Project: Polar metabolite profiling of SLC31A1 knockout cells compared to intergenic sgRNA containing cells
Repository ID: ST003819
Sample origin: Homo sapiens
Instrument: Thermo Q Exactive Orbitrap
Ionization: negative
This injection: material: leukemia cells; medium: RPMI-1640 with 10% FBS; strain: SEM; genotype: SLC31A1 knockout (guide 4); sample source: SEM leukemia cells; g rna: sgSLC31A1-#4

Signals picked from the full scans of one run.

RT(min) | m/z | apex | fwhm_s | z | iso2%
7.45 | 344.063 | 1.6e5 | 14 | - | -
7.47 | 331.067 | 1.7e6 | 18 | 1 | -
7.47 | 111.009 | 7.8e5 | 16 | - | -
7.47 | 220.046 | 6.4e5 | 16 | - | -
7.47 | 139.040 | 4.8e5 | 21 | - | -
7.47 | 197.977 | 4.1e5 | 16 | - | -
7.47 | 139.999 | 3.3e5 | 12 | - | -
7.47 | 156.078 | 3.2e5 | 18 | - | -
7.47 | 157.014 | 3.0e5 | 13 | - | -
7.47 | 475.002 | 1.8e5 | 15 | - | -
7.49 | 171.030 | 1.2e6 | 18 | 1 | -
7.49 | 106.996 | 1.1e6 | 29 | - | -
7.49 | 229.035 | 1.0e6 | 13 | - | -
7.49 | 303.036 | 9.0e5 | 12 | - | -
7.49 | 245.078 | 8.1e5 | 15 | - | -
7.49 | 299.041 | 6.1e5 | 23 | - | -
7.49 | 445.099 | 5.7e5 | 14 | 1 | -
7.49 | 155.035 | 5.6e5 | 16 | - | -
7.49 | 363.094 | 4.7e5 | 21 | - | -
7.49 | 199.991 | 4.6e5 | 81 | - | -
7.49 | 375.057 | 3.8e5 | 18 | - | -
7.49 | 321.083 | 3.6e5 | 23 | - | -
7.49 | 391.088 | 3.3e5 | 45 | - | -
7.49 | 197.994 | 3.3e5 | 40 | - | -
7.49 | 185.046 | 2.7e5 | 47 | - | -
7.49 | 290.052 | 2.2e5 | 17 | - | -
7.49 | 109.029 | 1.8e5 | 33 | - | -
7.49 | 281.051 | 1.7e5 | 16 | - | -
7.51 | 275.041 | 2.2e6 | 10 | 1 | -
7.51 | 153.019 | 7.4e5 | 13 | - | -
7.51 | 343.031 | 5.2e5 | 13 | - | -
7.51 | 141.019 | 5.0e5 | 20 | - | -
7.51 | 133.014 | 4.9e5 | 23 | - | -
7.51 | 137.024 | 4.6e5 | 13 | - | -
7.51 | 181.014 | 3.9e5 | 16 | - | -
7.51 | 195.030 | 2.4e5 | 21 | - | -
7.51 | 625.951 | 2.3e5 | 21 | - | -
7.51 | 248.077 | 1.9e5 | 37 | - | -
7.51 | 197.913 | 1.8e5 | 39 | - | -
7.53 | 247.046 | 1.9e6 | 26 | - | -
